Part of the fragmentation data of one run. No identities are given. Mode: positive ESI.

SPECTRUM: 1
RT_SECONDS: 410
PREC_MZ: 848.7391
MZ = 848.7396 height = 1000 / MZ = 846.7196 height = 122 / MZ = 846.6088 height = 21 / MZ = 845.5911 height = 23 / MZ = 587.5080 height = 33 /
MZ = 586.5052 height = 118 / MZ = 585.4873 height = 38 / MZ = 584.4913 height = 74 / MZ = 568.4954 height = 39 / MZ = 500.3977 height = 57 /
MZ = 498.3824 height = 53 / MZ = 480.3667 height = 20 / MZ = 236.1346 height = 35 / MZ = 184.0542 height = 47

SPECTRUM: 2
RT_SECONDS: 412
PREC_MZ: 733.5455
MZ = 733.5456 height = 1000 / MZ = 731.5121 height = 35 / MZ = 731.4698 height = 51 / MZ = 730.9756 height = 28 / MZ = 730.5150 height = 42 /
MZ = 718.4485 height = 27 / MZ = 635.4677 height = 38 / MZ = 619.4705 height = 26 / MZ = 597.4945 height = 25 / MZ = 576.5290 height = 36 /
MZ = 575.5043 height = 128 / MZ = 573.4885 height = 39 / MZ = 498.3716 height = 40 / MZ = 474.3732 height = 101 / MZ = 456.3583 height = 28 /
MZ = 341.1481 height = 34 / MZ = 236.1315 height = 48 / MZ = 163.9882 height = 47

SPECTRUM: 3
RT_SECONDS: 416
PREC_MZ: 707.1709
MZ = 707.1713 height = 1000 / MZ = 705.5033 height = 19 / MZ = 704.4979 height = 10 / MZ = 613.4777 height = 22 / MZ = 551.3223 height = 12 /
MZ = 508.4051 height = 10 / MZ = 507.4052 height = 13 / MZ = 495.2673 height = 12 / MZ = 467.3647 height = 10 / MZ = 431.0752 height = 13 /
MZ = 373.0969 height = 12 / MZ = 357.0612 height = 14 / MZ = 355.0574 height = 11 / MZ = 300.0510 height = 11 / MZ = 299.0653 height = 11 /
MZ = 283.0384 height = 13 / MZ = 184.9640 height = 13 / MZ = 176.0469 height = 12

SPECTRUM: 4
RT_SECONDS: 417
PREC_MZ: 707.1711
MZ = 707.1710 height = 1000 / MZ = 705.5183 height = 61 / MZ = 705.4600 height = 16 / MZ = 705.3838 height = 17 / MZ = 613.4798 height = 19 /
MZ = 611.4605 height = 19 / MZ = 607.4723 height = 18 / MZ = 607.3901 height = 32 / MZ = 590.3247 height = 20 / MZ = 589.5177 height = 17 /
MZ = 552.3362 height = 21 / MZ = 551.3229 height = 16 / MZ = 437.1887 height = 26 / MZ = 357.0567 height = 21 / MZ = 301.2510 height = 17 /
MZ = 251.0769 height = 19 / MZ = 225.0347 height = 15 / MZ = 163.1275 height = 20

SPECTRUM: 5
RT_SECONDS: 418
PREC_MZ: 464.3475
MZ = 464.3462 height = 265 / MZ = 396.2805 height = 59 / MZ = 328.2163 height = 100 / MZ = 260.1507 height = 104 / MZ = 259.1425 height = 75 /
MZ = 258.1369 height = 92 / MZ = 244.1171 height = 82 / MZ = 242.1431 height = 59 / MZ = 230.1011 height = 126 / MZ = 218.0968 height = 66 /
MZ = 216.0849 height = 91 / MZ = 205.0898 height = 168 / MZ = 204.0835 height = 1000 / MZ = 176.0478 height = 47 / MZ = 175.0792 height = 62 /
MZ = 175.0538 height = 58 / MZ = 162.0347 height = 59 / MZ = 95.0553 height = 50

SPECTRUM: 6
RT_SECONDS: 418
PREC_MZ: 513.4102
MZ = 513.4072 height = 1000 / MZ = 511.2407 height = 65 / MZ = 480.3257 height = 50 / MZ = 343.1168 height = 57 / MZ = 284.2495 height = 56 /
MZ = 283.2491 height = 169 / MZ = 269.1203 height = 79 / MZ = 257.2503 height = 61 / MZ = 254.0521 height = 59 / MZ = 184.8677 height = 67 /
MZ = 176.0455 height = 71

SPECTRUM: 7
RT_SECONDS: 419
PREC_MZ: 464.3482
MZ = 464.3448 height = 108 / MZ = 462.2776 height = 67 / MZ = 396.2826 height = 71 / MZ = 328.2108 height = 80 / MZ = 260.1514 height = 93 /
MZ = 259.1397 height = 114 / MZ = 258.1347 height = 119 / MZ = 244.1199 height = 77 / MZ = 242.1343 height = 50 / MZ = 230.0995 height = 50 /
MZ = 216.0856 height = 93 / MZ = 206.0964 height = 73 / MZ = 205.0907 height = 134 / MZ = 204.0835 height = 1000 / MZ = 175.0567 height = 46 /
MZ = 154.0617 height = 47 / MZ = 137.1072 height = 62 / MZ = 95.0574 height = 68

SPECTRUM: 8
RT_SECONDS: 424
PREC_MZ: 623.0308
MZ = 623.0308 height = 1000 / MZ = 558.0120 height = 233 / MZ = 541.0073 height = 104 / MZ = 540.0034 height = 845 / MZ = 477.9832 height = 295 /
MZ = 475.9886 height = 189 / MZ = 457.9810 height = 43 / MZ = 455.9828 height = 121 / MZ = 415.9657 height = 99 / MZ = 413.9682 height = 81 /
MZ = 393.9627 height = 161 / MZ = 353.9429 height = 44 / MZ = 351.9516 height = 55 / MZ = 331.9436 height = 55 / MZ = 289.9305 height = 56

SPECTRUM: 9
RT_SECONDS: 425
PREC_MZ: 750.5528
MZ = 750.5518 height = 1000 / MZ = 496.3198 height = 6

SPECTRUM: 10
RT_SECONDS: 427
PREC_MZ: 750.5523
MZ = 750.5520 height = 1000 / MZ = 496.3199 height = 7

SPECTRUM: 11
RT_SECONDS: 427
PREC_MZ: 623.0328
MZ = 623.0309 height = 1000 / MZ = 559.0180 height = 43 / MZ = 558.0128 height = 260 / MZ = 541.0109 height = 122 / MZ = 540.0046 height = 822 /
MZ = 478.9812 height = 42 / MZ = 477.9865 height = 336 / MZ = 475.9877 height = 177 / MZ = 455.9824 height = 174 / MZ = 415.9675 height = 102 /
MZ = 413.9670 height = 84 / MZ = 393.9618 height = 170 / MZ = 353.9463 height = 59 / MZ = 351.9507 height = 71 / MZ = 333.9451 height = 40 /
MZ = 331.9433 height = 87 / MZ = 289.9319 height = 67 / MZ = 269.9240 height = 42

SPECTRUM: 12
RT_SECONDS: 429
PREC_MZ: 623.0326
MZ = 623.0331 height = 1000 / MZ = 558.0134 height = 327 / MZ = 541.0077 height = 123 / MZ = 540.0037 height = 865 / MZ = 477.9870 height = 375 /
MZ = 475.9929 height = 133 / MZ = 457.9833 height = 69 / MZ = 455.9819 height = 174 / MZ = 415.9668 height = 103 / MZ = 413.9710 height = 137 /
MZ = 393.9641 height = 166 / MZ = 353.9498 height = 47 / MZ = 352.9331 height = 47 / MZ = 351.9526 height = 56 / MZ = 331.9403 height = 99 /
MZ = 291.0928 height = 48 / MZ = 289.9295 height = 69 / MZ = 287.9361 height = 55

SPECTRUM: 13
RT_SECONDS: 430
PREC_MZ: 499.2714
MZ = 499.2716 height = 1000 / MZ = 497.3836 height = 59 / MZ = 497.2685 height = 64 / MZ = 479.2633 height = 50 / MZ = 337.2652 height = 57 /
MZ = 237.1010 height = 56 / MZ = 236.1302 height = 79 / MZ = 213.0544 height = 51 / MZ = 192.0497 height = 51 / MZ = 185.8723 height = 56 /
MZ = 184.9591 height = 56 / MZ = 109.0748 height = 62

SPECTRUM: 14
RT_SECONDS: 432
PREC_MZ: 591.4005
MZ = 591.3988 height = 82 / MZ = 589.5482 height = 148 / MZ = 589.4348 height = 78 / MZ = 588.5499 height = 1000 / MZ = 588.4151 height = 53 /
MZ = 587.5450 height = 72 / MZ = 366.0910 height = 57 / MZ = 365.0956 height = 124 / MZ = 347.2120 height = 43 / MZ = 327.3229 height = 73 /
MZ = 319.1438 height = 55 / MZ = 311.3028 height = 53 / MZ = 310.3004 height = 45 / MZ = 288.1192 height = 60 / MZ = 260.1197 height = 76 /
MZ = 259.1145 height = 618 / MZ = 192.9928 height = 70

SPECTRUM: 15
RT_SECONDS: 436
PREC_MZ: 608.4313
MZ = 606.4312 height = 67 / MZ = 605.4171 height = 25 / MZ = 578.4082 height = 42 / MZ = 577.4084 height = 233 / MZ = 576.4014 height = 575 /
MZ = 440.2766 height = 43 / MZ = 384.2052 height = 31 / MZ = 372.2088 height = 47 / MZ = 316.1451 height = 56 / MZ = 310.2984 height = 49 /
MZ = 303.1293 height = 41 / MZ = 302.1243 height = 117 / MZ = 299.2961 height = 32 / MZ = 282.2668 height = 112 / MZ = 263.1325 height = 181 /
MZ = 262.1294 height = 1000 / MZ = 230.1009 height = 27 / MZ = 105.0432 height = 103

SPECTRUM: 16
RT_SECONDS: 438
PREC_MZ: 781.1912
MZ = 781.1906 height = 1000 / MZ = 779.5799 height = 12 / MZ = 779.3500 height = 11 / MZ = 778.5765 height = 21 / MZ = 777.5790 height = 11 /
MZ = 599.5017 height = 9 / MZ = 361.0163 height = 11 / MZ = 359.0427 height = 8 / MZ = 357.0577 height = 36 / MZ = 356.0639 height = 13 /
MZ = 355.0607 height = 15 / MZ = 299.0513 height = 13 / MZ = 225.0370 height = 12 / MZ = 209.0605 height = 9 / MZ = 185.0570 height = 19 /
MZ = 184.0549 height = 78 / MZ = 146.9598 height = 13 / MZ = 132.0793 height = 10

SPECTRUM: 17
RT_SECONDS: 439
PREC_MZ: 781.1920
MZ = 781.1909 height = 1000 / MZ = 779.5388 height = 73 / MZ = 779.3859 height = 31 / MZ = 778.5878 height = 43 / MZ = 777.5734 height = 79 /
MZ = 777.5120 height = 41 / MZ = 598.4898 height = 30 / MZ = 597.4861 height = 34 / MZ = 372.0795 height = 30 / MZ = 365.0981 height = 35 /
MZ = 361.0185 height = 32 / MZ = 357.0627 height = 28 / MZ = 207.9779 height = 44 / MZ = 185.0595 height = 43 / MZ = 184.0553 height = 275 /
MZ = 123.0168 height = 27 / MZ = 116.0645 height = 29 / MZ = 81.0385 height = 31

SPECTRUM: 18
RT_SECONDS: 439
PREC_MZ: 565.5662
MZ = 565.5659 height = 74 / MZ = 563.3607 height = 22 / MZ = 328.3273 height = 59 / MZ = 327.3258 height = 184 / MZ = 312.3059 height = 44 /
MZ = 311.3040 height = 233 / MZ = 310.2996 height = 971 / MZ = 309.3177 height = 150 / MZ = 300.2975 height = 74 / MZ = 299.2928 height = 238 /
MZ = 284.2733 height = 38 / MZ = 283.2693 height = 236 / MZ = 282.2665 height = 1000 / MZ = 281.2838 height = 186

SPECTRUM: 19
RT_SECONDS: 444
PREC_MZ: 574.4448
MZ = 574.4529 height = 60 / MZ = 571.2330 height = 39 / MZ = 544.4276 height = 51 / MZ = 543.4236 height = 381 / MZ = 542.4185 height = 811 /
MZ = 365.0890 height = 42 / MZ = 338.2207 height = 77 / MZ = 282.1572 height = 60 / MZ = 269.1467 height = 128 / MZ = 268.1416 height = 220 /
MZ = 229.1473 height = 150 / MZ = 228.1430 height = 889 / MZ = 184.8679 height = 46 / MZ = 181.0622 height = 63 / MZ = 173.0752 height = 86 /
MZ = 172.0757 height = 1000 / MZ = 116.0448 height = 44 / MZ = 95.0559 height = 52

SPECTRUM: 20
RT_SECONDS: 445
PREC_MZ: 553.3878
MZ = 553.3853 height = 673 / MZ = 551.6277 height = 236 / MZ = 551.3572 height = 703 / MZ = 550.6265 height = 452 / MZ = 314.1750 height = 273 /
MZ = 313.1703 height = 1000 / MZ = 237.0925 height = 52 / MZ = 218.0620 height = 55 / MZ = 204.0427 height = 51 / MZ = 118.0593 height = 39

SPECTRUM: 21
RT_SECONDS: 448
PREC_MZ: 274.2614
MZ = 274.2610 height = 1000 / MZ = 256.2491 height = 261 / MZ = 230.1230 height = 114 / MZ = 106.0595 height = 173 / MZ = 91.0264 height = 99 /
MZ = 88.0467 height = 90

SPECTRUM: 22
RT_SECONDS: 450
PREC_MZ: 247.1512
MZ = 212.9958 height = 64 / MZ = 165.0863 height = 55 / MZ = 148.0640 height = 240 / MZ = 124.0617 height = 1000 / MZ = 107.0351 height = 92 /
MZ = 106.0579 height = 63 / MZ = 83.0319 height = 66

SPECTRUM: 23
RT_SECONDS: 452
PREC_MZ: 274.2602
MZ = 274.2595 height = 1000 / MZ = 256.2484 height = 168 / MZ = 230.2326 height = 52 / MZ = 230.1282 height = 153 / MZ = 201.0865 height = 58 /
MZ = 178.0537 height = 55 / MZ = 155.0640 height = 55 / MZ = 102.0632 height = 70 / MZ = 88.0472 height = 127

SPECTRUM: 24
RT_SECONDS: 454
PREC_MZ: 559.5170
MZ = 559.5158 height = 1000 / MZ = 557.4838 height = 124 / MZ = 557.4406 height = 87 / MZ = 556.4002 height = 31 / MZ = 461.2552 height = 34 /
MZ = 293.1202 height = 33 / MZ = 204.0415 height = 39 / MZ = 195.0809 height = 35 / MZ = 193.0652 height = 51 / MZ = 181.0661 height = 51 /
MZ = 176.0480 height = 37 / MZ = 162.0285 height = 39

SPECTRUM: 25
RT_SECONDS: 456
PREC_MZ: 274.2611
MZ = 274.2600 height = 1000 / MZ = 256.2498 height = 271 / MZ = 254.2352 height = 58 / MZ = 106.0585 height = 55 / MZ = 102.0642 height = 156 /
MZ = 100.0464 height = 54 / MZ = 88.0459 height = 60

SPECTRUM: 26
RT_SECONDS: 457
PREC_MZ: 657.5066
MZ = 657.5052 height = 1000 / MZ = 655.5662 height = 129 / MZ = 655.5002 height = 181 / MZ = 655.4028 height = 144 / MZ = 382.0722 height = 56 /
MZ = 376.2454 height = 102 / MZ = 375.2447 height = 248 / MZ = 365.0961 height = 71 / MZ = 340.2820 height = 55 / MZ = 323.1457 height = 59 /
MZ = 319.2158 height = 229 / MZ = 310.2946 height = 68 / MZ = 188.9990 height = 71 / MZ = 184.9626 height = 62 / MZ = 162.0318 height = 91

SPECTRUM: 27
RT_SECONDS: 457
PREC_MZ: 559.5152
MZ = 559.5146 height = 1000 / MZ = 557.4926 height = 83 / MZ = 557.4368 height = 111 / MZ = 347.2150 height = 25 / MZ = 242.9188 height = 26 /
MZ = 184.8680 height = 38 / MZ = 176.0468 height = 89 / MZ = 162.0284 height = 27 / MZ = 123.0161 height = 44

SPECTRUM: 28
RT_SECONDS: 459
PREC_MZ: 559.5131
MZ = 559.5146 height = 1000 / MZ = 557.4869 height = 69 / MZ = 557.4348 height = 147 / MZ = 501.4536 height = 50 / MZ = 353.1872 height = 25 /
MZ = 227.0723 height = 24 / MZ = 184.9607 height = 49 / MZ = 177.0668 height = 28 / MZ = 176.0447 height = 97 / MZ = 123.0159 height = 34

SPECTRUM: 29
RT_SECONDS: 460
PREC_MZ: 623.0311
MZ = 623.0306 height = 990 / MZ = 558.0131 height = 335 / MZ = 541.0114 height = 93 / MZ = 540.0039 height = 1000 / MZ = 477.9850 height = 320 /
MZ = 475.9860 height = 225 / MZ = 457.9799 height = 85 / MZ = 455.9800 height = 184 / MZ = 415.9645 height = 140 / MZ = 413.9710 height = 114 /
MZ = 393.9600 height = 281 / MZ = 373.9565 height = 57 / MZ = 351.9481 height = 56 / MZ = 331.9448 height = 129 / MZ = 290.9128 height = 72 /
MZ = 289.9316 height = 59 / MZ = 245.9249 height = 56 / MZ = 184.9615 height = 69

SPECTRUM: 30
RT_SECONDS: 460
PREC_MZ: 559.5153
MZ = 559.5153 height = 1000 / MZ = 557.4963 height = 96 / MZ = 557.4355 height = 184 / MZ = 557.3145 height = 49 / MZ = 369.1981 height = 41 /
MZ = 297.1123 height = 27 / MZ = 184.9629 height = 71 / MZ = 176.0500 height = 30

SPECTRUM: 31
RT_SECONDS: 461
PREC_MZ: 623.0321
MZ = 623.0314 height = 1000 / MZ = 558.0115 height = 300 / MZ = 542.0062 height = 43 / MZ = 541.0071 height = 99 / MZ = 540.0050 height = 798 /
MZ = 477.9863 height = 306 / MZ = 475.9899 height = 138 / MZ = 457.9791 height = 38 / MZ = 455.9826 height = 151 / MZ = 415.9652 height = 105 /
MZ = 413.9677 height = 94 / MZ = 393.9610 height = 215 / MZ = 351.9512 height = 44 / MZ = 331.9411 height = 68 / MZ = 287.9405 height = 40 /
MZ = 269.9255 height = 45 / MZ = 184.9603 height = 50 / MZ = 167.9812 height = 38

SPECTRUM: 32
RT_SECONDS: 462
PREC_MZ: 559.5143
MZ = 559.5164 height = 1000 / MZ = 557.4927 height = 36 / MZ = 557.4407 height = 81 / MZ = 499.2637 height = 27 / MZ = 265.0783 height = 34 /
MZ = 184.9630 height = 48 / MZ = 176.0490 height = 56 / MZ = 80.9166 height = 32

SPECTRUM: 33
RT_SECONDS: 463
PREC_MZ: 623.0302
MZ = 623.0287 height = 1000 / MZ = 621.4268 height = 58 / MZ = 558.0164 height = 258 / MZ = 541.0048 height = 65 / MZ = 540.0042 height = 774 /
MZ = 478.9729 height = 40 / MZ = 477.9850 height = 267 / MZ = 475.9875 height = 176 / MZ = 457.9790 height = 71 / MZ = 455.9827 height = 131 /
MZ = 415.9678 height = 93 / MZ = 413.9741 height = 58 / MZ = 393.9621 height = 128 / MZ = 373.9599 height = 44 / MZ = 351.9490 height = 41 /
MZ = 292.9088 height = 46 / MZ = 290.9128 height = 49 / MZ = 289.9311 height = 49

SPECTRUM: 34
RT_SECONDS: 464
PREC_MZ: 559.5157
MZ = 559.5142 height = 1000 / MZ = 557.4877 height = 74 / MZ = 557.4380 height = 137 / MZ = 221.0593 height = 29 / MZ = 197.0612 height = 37 /
MZ = 184.9581 height = 72 / MZ = 181.0624 height = 35 / MZ = 162.0273 height = 29 / MZ = 161.9926 height = 29

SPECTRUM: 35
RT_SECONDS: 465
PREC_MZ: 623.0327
MZ = 623.0312 height = 1000 / MZ = 621.4003 height = 81 / MZ = 558.0172 height = 290 / MZ = 541.0045 height = 88 / MZ = 540.0027 height = 959 /
MZ = 478.9888 height = 55 / MZ = 477.9861 height = 359 / MZ = 475.9873 height = 173 / MZ = 457.9832 height = 58 / MZ = 455.9824 height = 160 /
MZ = 415.9673 height = 63 / MZ = 413.9698 height = 110 / MZ = 393.9629 height = 120 / MZ = 351.9516 height = 52 / MZ = 333.9457 height = 41 /
MZ = 331.9416 height = 130 / MZ = 185.9346 height = 40 / MZ = 184.9616 height = 44

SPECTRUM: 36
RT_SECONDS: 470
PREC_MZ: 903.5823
MZ = 903.5833 height = 307 / MZ = 901.5654 height = 349 / MZ = 741.4748 height = 27 / MZ = 741.4404 height = 25 / MZ = 633.3314 height = 120 /
MZ = 632.3269 height = 433 / MZ = 631.3253 height = 1000 / MZ = 603.3169 height = 30 / MZ = 602.3191 height = 79 / MZ = 601.3171 height = 89 /
MZ = 600.3118 height = 51 / MZ = 599.2866 height = 27 / MZ = 573.3068 height = 52 / MZ = 572.3054 height = 252 / MZ = 571.3016 height = 743 /
MZ = 571.1701 height = 30 / MZ = 218.0612 height = 25

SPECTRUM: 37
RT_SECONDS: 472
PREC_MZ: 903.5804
MZ = 901.5665 height = 1000 / MZ = 738.5033 height = 26 / MZ = 632.3268 height = 44 / MZ = 631.3269 height = 41 / MZ = 572.2966 height = 28 /
MZ = 571.3155 height = 56

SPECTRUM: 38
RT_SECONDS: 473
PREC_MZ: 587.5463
MZ = 587.5479 height = 1000 / MZ = 585.5425 height = 19 / MZ = 585.4264 height = 34 / MZ = 558.0145 height = 22 / MZ = 459.3182 height = 21 /
MZ = 365.0981 height = 26 / MZ = 203.0317 height = 15 / MZ = 196.0888 height = 15 / MZ = 184.9630 height = 40 / MZ = 184.8706 height = 19 /
MZ = 176.0435 height = 19 / MZ = 162.0276 height = 17 / MZ = 123.0573 height = 15

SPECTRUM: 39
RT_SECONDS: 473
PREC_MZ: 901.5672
MZ = 901.5655 height = 1000 / MZ = 899.6044 height = 21 / MZ = 735.4434 height = 18 / MZ = 631.3340 height = 18 / MZ = 184.0524 height = 33 /
MZ = 176.0428 height = 19

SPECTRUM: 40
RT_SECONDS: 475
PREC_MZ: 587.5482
MZ = 587.5485 height = 1000 / MZ = 585.4985 height = 18 / MZ = 585.3668 height = 18 / MZ = 585.3060 height = 18 / MZ = 365.0931 height = 29 /
MZ = 346.8713 height = 18 / MZ = 198.9752 height = 19 / MZ = 197.0608 height = 27 / MZ = 184.9601 height = 62 / MZ = 184.8713 height = 22 /
MZ = 176.0451 height = 43 / MZ = 162.0292 height = 32 / MZ = 80.9185 height = 18

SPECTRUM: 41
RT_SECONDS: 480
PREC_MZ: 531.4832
MZ = 531.4842 height = 1000 / MZ = 529.4095 height = 100 / MZ = 365.0971 height = 173 / MZ = 357.1929 height = 44 / MZ = 341.1957 height = 54 /
MZ = 204.0415 height = 46 / MZ = 202.0262 height = 68 / MZ = 200.9593 height = 55 / MZ = 192.9915 height = 72 / MZ = 184.9591 height = 167 /
MZ = 184.8682 height = 67 / MZ = 176.0450 height = 110 / MZ = 162.0279 height = 100 / MZ = 161.9925 height = 47 / MZ = 160.0114 height = 51 /
MZ = 158.9391 height = 46 / MZ = 123.0172 height = 67

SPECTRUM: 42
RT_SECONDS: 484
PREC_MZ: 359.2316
MZ = 359.2302 height = 1000 / MZ = 193.0266 height = 61 / MZ = 176.0138 height = 58 / MZ = 162.0288 height = 71 / MZ = 158.9401 height = 49

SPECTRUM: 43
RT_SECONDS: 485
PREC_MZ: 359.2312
MZ = 359.2289 height = 1000 / MZ = 192.9890 height = 51 / MZ = 184.9593 height = 147 / MZ = 176.0483 height = 165 / MZ = 133.9930 height = 58

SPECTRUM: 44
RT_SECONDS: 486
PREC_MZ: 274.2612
MZ = 274.2609 height = 1000 / MZ = 256.2494 height = 202 / MZ = 231.1146 height = 54 / MZ = 230.2345 height = 51 / MZ = 205.0888 height = 68 /
MZ = 191.0632 height = 98 / MZ = 151.9201 height = 48 / MZ = 106.0561 height = 104 / MZ = 91.0261 height = 67 / MZ = 88.0481 height = 145 /
MZ = 82.9161 height = 61

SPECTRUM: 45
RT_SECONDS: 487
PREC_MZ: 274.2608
MZ = 274.2617 height = 1000 / MZ = 256.2467 height = 140 / MZ = 254.2285 height = 74 / MZ = 233.1203 height = 44 / MZ = 230.1203 height = 52 /
MZ = 212.2246 height = 52 / MZ = 191.0641 height = 55 / MZ = 184.9575 height = 59 / MZ = 148.0685 height = 40 / MZ = 141.0517 height = 42 /
MZ = 106.0594 height = 69 / MZ = 88.0472 height = 79 / MZ = 70.0337 height = 50

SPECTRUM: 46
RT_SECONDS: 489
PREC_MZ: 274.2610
MZ = 274.2611 height = 1000 / MZ = 256.2461 height = 201 / MZ = 254.2354 height = 49 / MZ = 218.0884 height = 79 / MZ = 117.0442 height = 50 /
MZ = 91.0241 height = 49 / MZ = 80.9203 height = 47

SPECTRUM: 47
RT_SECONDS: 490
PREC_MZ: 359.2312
MZ = 359.2310 height = 1000 / MZ = 357.1897 height = 51 / MZ = 192.9855 height = 69 / MZ = 184.9603 height = 125 / MZ = 176.0446 height = 71 /
MZ = 176.0111 height = 48 / MZ = 132.9635 height = 65

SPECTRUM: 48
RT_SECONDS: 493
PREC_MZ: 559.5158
MZ = 559.5164 height = 1000 / MZ = 557.4374 height = 95 / MZ = 255.1024 height = 23 / MZ = 218.0551 height = 34 / MZ = 184.9633 height = 62 /
MZ = 176.0452 height = 31 / MZ = 176.0150 height = 29 / MZ = 175.0131 height = 34 / MZ = 172.9989 height = 25 / MZ = 160.0134 height = 30 /
MZ = 149.9124 height = 24 / MZ = 148.9971 height = 23

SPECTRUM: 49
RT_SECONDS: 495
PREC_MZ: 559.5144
MZ = 559.5148 height = 1000 / MZ = 557.4841 height = 53 / MZ = 557.4343 height = 72 / MZ = 557.3630 height = 45 / MZ = 469.3860 height = 23 /
MZ = 357.2133 height = 21 / MZ = 346.9588 height = 26 / MZ = 216.9059 height = 36 / MZ = 198.9737 height = 20 / MZ = 197.0919 height = 20 /
MZ = 184.9638 height = 75 / MZ = 184.8714 height = 53 / MZ = 176.0456 height = 27 / MZ = 176.0069 height = 21

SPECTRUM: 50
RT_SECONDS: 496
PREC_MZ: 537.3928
MZ = 537.3914 height = 1000 / MZ = 535.2837 height = 31 / MZ = 381.7998 height = 33 / MZ = 346.9626 height = 31 / MZ = 284.2784 height = 42 /
MZ = 282.2650 height = 199 / MZ = 237.1000 height = 41 / MZ = 218.0651 height = 33 / MZ = 202.0238 height = 31 / MZ = 184.9612 height = 112 /
MZ = 184.8719 height = 33 / MZ = 179.0824 height = 31 / MZ = 176.0450 height = 152 / MZ = 176.0089 height = 61 / MZ = 175.0150 height = 55 /
MZ = 162.0305 height = 88 / MZ = 145.9980 height = 34 / MZ = 133.9975 height = 33

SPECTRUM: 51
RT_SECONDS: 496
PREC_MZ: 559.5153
MZ = 559.5139 height = 1000 / MZ = 557.4391 height = 70 / MZ = 259.0556 height = 23 / MZ = 184.9630 height = 56 / MZ = 176.0454 height = 48 /
MZ = 176.0112 height = 57 / MZ = 133.9934 height = 44 / MZ = 123.0195 height = 24 / MZ = 80.9165 height = 27

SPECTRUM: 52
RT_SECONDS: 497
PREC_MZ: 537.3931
MZ = 537.3930 height = 1000 / MZ = 535.2579 height = 35 / MZ = 369.2001 height = 26 / MZ = 341.1896 height = 49 / MZ = 315.1806 height = 30 /
MZ = 299.2886 height = 46 / MZ = 284.2807 height = 38 / MZ = 282.2655 height = 120 / MZ = 244.0647 height = 28 / MZ = 237.0927 height = 29 /
MZ = 218.0579 height = 44 / MZ = 198.9803 height = 32 / MZ = 191.0434 height = 27 / MZ = 184.9599 height = 113 / MZ = 176.0460 height = 74 /
MZ = 162.0295 height = 33 / MZ = 161.9880 height = 27 / MZ = 158.9377 height = 27

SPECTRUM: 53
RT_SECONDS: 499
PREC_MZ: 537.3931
MZ = 537.3927 height = 1000 / MZ = 535.2960 height = 10 / MZ = 370.2027 height = 10 / MZ = 341.1940 height = 14 / MZ = 293.1207 height = 10 /
MZ = 283.2753 height = 16 / MZ = 282.2702 height = 75 / MZ = 237.0951 height = 12 / MZ = 218.0612 height = 10 / MZ = 204.0429 height = 19 /
MZ = 198.9766 height = 10 / MZ = 192.9869 height = 16 / MZ = 184.9633 height = 29 / MZ = 176.0437 height = 39 / MZ = 162.0269 height = 19 /
MZ = 123.0155 height = 13 / MZ = 86.0683 height = 9 / MZ = 82.9147 height = 11

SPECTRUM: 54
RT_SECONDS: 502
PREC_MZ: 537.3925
MZ = 537.3920 height = 1000 / MZ = 535.3238 height = 28 / MZ = 401.1223 height = 21 / MZ = 365.0979 height = 28 / MZ = 311.2931 height = 32 /
MZ = 307.2181 height = 23 / MZ = 299.2947 height = 34 / MZ = 284.2679 height = 23 / MZ = 283.2685 height = 60 / MZ = 282.2648 height = 137 /
MZ = 281.2823 height = 25 / MZ = 280.2497 height = 21 / MZ = 184.9609 height = 90 / MZ = 181.0614 height = 30 / MZ = 176.0446 height = 98 /
MZ = 176.0077 height = 20 / MZ = 162.0288 height = 32 / MZ = 133.9955 height = 27

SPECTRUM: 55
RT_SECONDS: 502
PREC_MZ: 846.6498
MZ = 846.6485 height = 1000 / MZ = 843.5310 height = 7 / MZ = 587.5182 height = 6 / MZ = 586.4958 height = 8 / MZ = 498.3702 height = 6 /
MZ = 235.1155 height = 7 / MZ = 192.9937 height = 6 / MZ = 176.0486 height = 7

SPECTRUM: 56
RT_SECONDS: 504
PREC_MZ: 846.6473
MZ = 846.6487 height = 1000 / MZ = 843.6449 height = 13 / MZ = 739.4246 height = 9 / MZ = 584.4905 height = 11 / MZ = 559.5109 height = 8 /
MZ = 537.3931 height = 9 / MZ = 496.3192 height = 11 / MZ = 346.9568 height = 8 / MZ = 176.0477 height = 10 / MZ = 133.9942 height = 9

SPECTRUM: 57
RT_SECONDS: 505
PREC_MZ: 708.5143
MZ = 706.5528 height = 48 / MZ = 705.5156 height = 66 / MZ = 665.4653 height = 70 / MZ = 664.4581 height = 409 / MZ = 663.4564 height = 544 /
MZ = 609.3979 height = 153 / MZ = 608.3951 height = 360 / MZ = 607.3895 height = 864 / MZ = 553.3358 height = 70 / MZ = 552.3289 height = 414 /
MZ = 551.3258 height = 1000 / MZ = 496.2683 height = 150 / MZ = 495.2609 height = 731 / MZ = 440.2037 height = 50 / MZ = 439.1951 height = 144 /
MZ = 383.1355 height = 45 / MZ = 192.9912 height = 34 / MZ = 184.9620 height = 41

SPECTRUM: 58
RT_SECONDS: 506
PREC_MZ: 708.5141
MZ = 705.4840 height = 66 / MZ = 665.4639 height = 92 / MZ = 664.4564 height = 472 / MZ = 663.4529 height = 746 / MZ = 610.4108 height = 47 /
MZ = 609.4035 height = 128 / MZ = 608.3958 height = 439 / MZ = 607.3900 height = 816 / MZ = 553.3316 height = 47 / MZ = 552.3322 height = 416 /
MZ = 551.3265 height = 1000 / MZ = 497.2760 height = 57 / MZ = 496.2680 height = 320 / MZ = 495.2646 height = 690 / MZ = 440.2000 height = 50 /
MZ = 439.1971 height = 191 / MZ = 184.9579 height = 59 / MZ = 176.0445 height = 53

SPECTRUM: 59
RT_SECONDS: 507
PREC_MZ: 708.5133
MZ = 708.5217 height = 38 / MZ = 706.5184 height = 30 / MZ = 705.5164 height = 46 / MZ = 665.4572 height = 61 / MZ = 664.4558 height = 357 /
MZ = 663.4539 height = 848 / MZ = 609.3914 height = 89 / MZ = 608.3939 height = 500 / MZ = 607.3904 height = 905 / MZ = 553.3275 height = 64 /
MZ = 552.3334 height = 387 / MZ = 551.3276 height = 1000 / MZ = 497.2721 height = 51 / MZ = 496.2648 height = 282 / MZ = 495.2619 height = 885 /
MZ = 440.2068 height = 29 / MZ = 439.1958 height = 103 / MZ = 162.0276 height = 32

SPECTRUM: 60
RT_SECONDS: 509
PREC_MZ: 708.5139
MZ = 706.4910 height = 21 / MZ = 665.4601 height = 83 / MZ = 664.4589 height = 436 / MZ = 663.4548 height = 739 / MZ = 609.3942 height = 80 /
MZ = 608.3959 height = 417 / MZ = 607.3911 height = 1000 / MZ = 553.3308 height = 100 / MZ = 552.3311 height = 346 / MZ = 551.3273 height = 900 /
MZ = 497.2698 height = 41 / MZ = 496.2672 height = 209 / MZ = 495.2620 height = 717 / MZ = 440.2042 height = 30 / MZ = 439.1983 height = 122

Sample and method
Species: Suillus ponderosus
Acquired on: impact HD
Material: mushroom fruiting body tissue
Extract: methanol
Setting: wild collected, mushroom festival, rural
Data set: Mount Pisgah Mushrooms 2019 Samples
